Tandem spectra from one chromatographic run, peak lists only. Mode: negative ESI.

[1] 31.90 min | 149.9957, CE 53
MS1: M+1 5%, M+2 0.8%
mz_array: [56.756, 62.479, 79.396, 82.277, 88.868, 90.391, 91.991, 106.204, 106.409, 115.508]
intensity_array: [0.508, 0.563, 0.623, 0.675, 0.613, 0.701, 1.000, 0.779, 0.588, 0.546]

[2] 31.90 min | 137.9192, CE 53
mz_array: [54.410, 54.423, 59.602, 61.988, 63.117, 63.667, 65.999, 79.827, 111.486, 115.922]
intensity_array: [0.171, 0.176, 0.163, 1.000, 0.175, 0.184, 0.215, 0.184, 0.193, 0.222]

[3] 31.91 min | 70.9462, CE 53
mz_array: [53.003]
intensity_array: [1.000]

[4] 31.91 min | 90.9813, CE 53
mz_array: [50.163, 57.488, 76.595, 82.361, 84.134, 85.513, 86.772]
intensity_array: [0.746, 0.804, 0.729, 0.857, 0.844, 1.000, 0.827]

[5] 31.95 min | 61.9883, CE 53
mz_array: [61.988]
intensity_array: [1.000]

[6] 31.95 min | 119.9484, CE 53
mz_array: [61.988, 91.990]
intensity_array: [1.000, 0.020]

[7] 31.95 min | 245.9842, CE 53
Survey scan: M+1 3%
mz_array: [61.988]
intensity_array: [1.000]

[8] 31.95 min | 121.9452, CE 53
mz_array: [61.988, 73.944, 91.993, 109.068]
intensity_array: [1.000, 0.023, 0.029, 0.026]

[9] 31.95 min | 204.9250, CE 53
mz_array: [61.988, 91.989, 91.995, 108.845]
intensity_array: [1.000, 0.190, 0.092, 0.093]

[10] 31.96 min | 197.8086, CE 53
mz_array: [55.081, 61.988, 68.996, 79.067, 122.074, 139.017, 162.841]
intensity_array: [0.171, 1.000, 0.209, 0.191, 0.209, 0.225, 0.402]

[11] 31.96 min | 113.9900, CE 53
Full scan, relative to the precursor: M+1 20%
mz_array: [65.178, 68.996, 69.999, 72.803, 91.993, 108.548]
intensity_array: [0.334, 0.698, 1.000, 0.283, 0.535, 0.290]

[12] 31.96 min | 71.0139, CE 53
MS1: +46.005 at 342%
mz_array: [70.248, 71.014]
intensity_array: [0.140, 1.000]

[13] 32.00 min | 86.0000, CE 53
mz_array: [53.141, 63.636, 68.783, 80.591, 86.000]
intensity_array: [0.035, 0.036, 0.040, 0.052, 1.000]

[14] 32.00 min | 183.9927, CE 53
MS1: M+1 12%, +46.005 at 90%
mz_array: [57.995, 68.996, 69.999, 108.107, 112.987, 113.990]
intensity_array: [0.026, 1.000, 0.500, 0.029, 0.070, 0.229]

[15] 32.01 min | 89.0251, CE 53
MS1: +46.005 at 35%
mz_array: [55.065, 70.933, 78.140, 78.264, 89.025]
intensity_array: [0.084, 0.099, 0.097, 0.084, 1.000]

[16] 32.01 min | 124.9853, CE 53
mz_array: [58.877, 61.988, 67.636, 81.567, 86.363, 91.991, 96.961, 118.506, 120.676]
intensity_array: [0.028, 1.000, 0.026, 0.028, 0.029, 0.036, 0.135, 0.033, 0.029]

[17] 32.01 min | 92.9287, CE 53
mz_array: [64.007, 65.015, 65.999, 90.867, 92.929]
intensity_array: [0.583, 1.000, 0.481, 0.283, 0.738]

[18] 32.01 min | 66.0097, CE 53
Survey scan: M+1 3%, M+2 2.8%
mz_array: [54.469, 66.010]
intensity_array: [0.011, 1.000]

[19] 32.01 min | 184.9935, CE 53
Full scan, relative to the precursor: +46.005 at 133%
mz_array: [68.996, 91.992, 101.001, 114.991, 117.001]
intensity_array: [1.000, 0.317, 0.163, 0.427, 0.164]

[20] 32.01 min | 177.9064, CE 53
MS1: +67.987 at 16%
mz_array: [58.999, 61.988, 71.985, 89.962, 119.877, 135.175]
intensity_array: [0.114, 1.000, 0.126, 0.124, 0.135, 0.151]

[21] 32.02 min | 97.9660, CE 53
mz_array: [54.042, 60.701, 61.988, 66.540, 88.409, 89.663]
intensity_array: [0.331, 0.343, 1.000, 0.348, 0.372, 0.402]

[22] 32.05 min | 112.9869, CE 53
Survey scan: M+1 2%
mz_array: [68.996, 112.987]
intensity_array: [1.000, 0.037]

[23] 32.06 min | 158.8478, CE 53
mz_array: [62.293, 89.397, 91.990, 117.854, 138.271, 143.272]
intensity_array: [0.656, 0.688, 1.000, 0.758, 0.857, 0.705]

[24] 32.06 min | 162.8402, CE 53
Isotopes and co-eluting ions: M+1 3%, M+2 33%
mz_array: [61.988, 73.020, 91.992, 162.841]
intensity_array: [1.000, 0.031, 0.037, 0.272]

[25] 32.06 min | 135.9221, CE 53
mz_array: [57.823, 61.988, 62.404, 62.411, 62.682, 72.453, 86.894, 127.600]
intensity_array: [0.056, 1.000, 0.049, 0.051, 0.055, 0.055, 0.061, 0.066]

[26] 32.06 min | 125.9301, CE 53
mz_array: [65.999, 79.974, 91.992, 99.036, 125.930]
intensity_array: [0.279, 0.229, 0.344, 0.212, 1.000]

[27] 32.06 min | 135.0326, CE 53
mz_array: [60.053, 65.015, 92.026, 99.927, 135.032]
intensity_array: [0.192, 0.467, 1.000, 0.253, 0.704]

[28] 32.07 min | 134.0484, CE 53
mz_array: [80.966, 91.990, 97.077, 107.038, 134.049]
intensity_array: [0.378, 0.934, 0.336, 0.490, 1.000]

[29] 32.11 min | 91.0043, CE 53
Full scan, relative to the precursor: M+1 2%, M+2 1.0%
mz_array: [53.089, 66.094, 72.985, 79.270, 83.178, 86.724]
intensity_array: [0.738, 0.801, 0.875, 0.848, 0.814, 1.000]

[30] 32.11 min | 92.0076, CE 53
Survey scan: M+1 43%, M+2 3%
mz_array: [57.950]
intensity_array: [1.000]

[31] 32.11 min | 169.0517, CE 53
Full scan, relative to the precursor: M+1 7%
mz_array: [57.519, 66.787, 76.807, 85.030, 91.990, 169.051]
intensity_array: [0.632, 0.589, 0.681, 0.611, 1.000, 0.958]

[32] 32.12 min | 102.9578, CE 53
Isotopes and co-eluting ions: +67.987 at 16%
mz_array: [51.030, 59.014, 61.988, 76.054]
intensity_array: [0.206, 0.292, 1.000, 0.214]

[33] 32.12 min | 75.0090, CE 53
mz_array: [56.652, 56.896, 66.621, 75.009]
intensity_array: [0.519, 0.392, 0.410, 1.000]

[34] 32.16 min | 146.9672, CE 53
mz_array: [61.988]
intensity_array: [1.000]

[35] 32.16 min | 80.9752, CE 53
mz_array: [53.302, 56.661, 61.085, 68.195, 70.867, 75.504, 75.555]
intensity_array: [0.904, 0.820, 1.000, 0.866, 0.884, 0.822, 0.828]

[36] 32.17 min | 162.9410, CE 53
mz_array: [61.988, 91.991]
intensity_array: [1.000, 0.032]

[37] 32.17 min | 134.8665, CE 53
mz_array: [65.014, 92.026, 99.927, 116.027, 134.867]
intensity_array: [0.070, 0.199, 0.115, 0.060, 1.000]

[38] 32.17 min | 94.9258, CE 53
mz_array: [57.661, 61.791, 66.885, 88.135, 91.989, 94.926]
intensity_array: [0.604, 0.584, 0.502, 0.547, 1.000, 0.973]

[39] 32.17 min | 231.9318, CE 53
mz_array: [60.282, 61.988, 76.404, 85.654, 99.927, 152.256]
intensity_array: [0.056, 1.000, 0.057, 0.060, 0.130, 0.073]

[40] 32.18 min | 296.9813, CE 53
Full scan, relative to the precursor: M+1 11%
mz_array: [68.996, 70.002, 91.991, 119.051, 138.971, 153.832, 171.210, 176.070, 183.013, 197.948]
intensity_array: [1.000, 0.103, 0.298, 0.333, 0.113, 0.110, 0.124, 0.129, 0.248, 0.133]

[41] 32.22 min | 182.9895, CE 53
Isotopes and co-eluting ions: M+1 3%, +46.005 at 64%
mz_array: [68.996, 112.987]
intensity_array: [1.000, 0.282]

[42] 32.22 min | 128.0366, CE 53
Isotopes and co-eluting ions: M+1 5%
mz_array: [53.904, 53.949, 62.002, 128.037]
intensity_array: [0.139, 0.125, 0.120, 1.000]

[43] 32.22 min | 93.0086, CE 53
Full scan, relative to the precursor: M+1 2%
mz_array: [64.007, 65.015, 65.999, 93.010]
intensity_array: [0.319, 0.948, 0.247, 1.000]

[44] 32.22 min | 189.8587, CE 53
mz_array: [61.988, 91.990, 122.842, 143.867, 161.878]
intensity_array: [1.000, 0.114, 0.083, 0.400, 0.192]

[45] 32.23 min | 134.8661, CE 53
mz_array: [50.968, 53.937, 65.014, 91.991, 92.026, 99.927, 101.995, 129.079, 134.867]
intensity_array: [0.058, 0.064, 0.090, 0.163, 0.223, 0.104, 0.067, 0.062, 1.000]

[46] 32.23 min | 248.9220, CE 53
mz_array: [61.988, 70.996, 91.993, 99.927, 162.019, 164.194]
intensity_array: [0.263, 0.300, 0.386, 1.000, 0.328, 0.325]

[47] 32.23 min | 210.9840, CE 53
mz_array: [53.977, 68.996, 85.976, 91.989, 96.963, 175.103]
intensity_array: [0.537, 0.947, 0.803, 1.000, 0.887, 0.720]

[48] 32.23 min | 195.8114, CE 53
mz_array: [60.241, 60.525, 69.293, 70.311, 78.821, 91.992, 159.816, 160.843]
intensity_array: [0.317, 0.303, 0.321, 0.293, 0.414, 0.597, 0.354, 1.000]

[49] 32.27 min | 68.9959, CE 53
mz_array: [59.434, 60.290]
intensity_array: [1.000, 0.860]

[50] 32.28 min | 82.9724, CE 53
mz_array: [55.300, 66.351, 67.859, 76.135, 79.177]
intensity_array: [0.736, 0.846, 0.747, 1.000, 0.893]

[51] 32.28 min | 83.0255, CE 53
mz_array: [56.690, 63.678, 83.026]
intensity_array: [0.071, 0.070, 1.000]

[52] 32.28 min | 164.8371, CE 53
mz_array: [61.988, 91.990, 133.041, 164.837]
intensity_array: [1.000, 0.661, 0.413, 0.996]

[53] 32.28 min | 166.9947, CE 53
mz_array: [62.047, 62.911, 66.985, 68.996, 91.989, 94.051, 108.983]
intensity_array: [0.137, 0.139, 0.157, 1.000, 0.294, 0.162, 0.155]

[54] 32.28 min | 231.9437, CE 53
mz_array: [50.164, 51.864, 57.328, 61.988, 63.547, 99.927, 115.922]
intensity_array: [0.043, 0.046, 0.048, 1.000, 0.049, 0.197, 0.053]

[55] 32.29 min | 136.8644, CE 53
mz_array: [65.999, 70.025, 79.958, 91.992, 136.864]
intensity_array: [0.392, 0.197, 0.250, 0.279, 1.000]

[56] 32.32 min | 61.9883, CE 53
mz_array: [61.988]
intensity_array: [1.000]

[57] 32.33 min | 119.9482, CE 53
mz_array: [61.988]
intensity_array: [1.000]

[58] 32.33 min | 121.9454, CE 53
mz_array: [61.988, 65.193]
intensity_array: [1.000, 0.022]

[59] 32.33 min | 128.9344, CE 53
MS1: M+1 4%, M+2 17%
mz_array: [56.493, 58.633, 59.552, 62.279, 68.304, 69.209, 84.944, 85.030, 92.105]
intensity_array: [0.084, 0.086, 0.084, 0.092, 0.094, 0.082, 1.000, 0.118, 0.106]

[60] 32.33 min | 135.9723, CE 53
mz_array: [61.988, 78.056, 91.992, 94.944, 135.973]
intensity_array: [1.000, 0.058, 0.075, 0.049, 0.116]

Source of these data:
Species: Mus musculus
Instrument: Thermo Q Exactive Orbitrap
Preparation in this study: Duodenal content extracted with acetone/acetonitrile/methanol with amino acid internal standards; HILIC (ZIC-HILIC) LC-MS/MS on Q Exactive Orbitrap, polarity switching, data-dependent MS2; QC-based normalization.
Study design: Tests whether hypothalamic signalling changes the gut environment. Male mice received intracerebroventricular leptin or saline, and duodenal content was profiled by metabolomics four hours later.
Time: 4 h after injection
Material: duodenum intestinal content
Dose: 3 µg per mouse
Treatment: intracerebroventricular leptin
Project: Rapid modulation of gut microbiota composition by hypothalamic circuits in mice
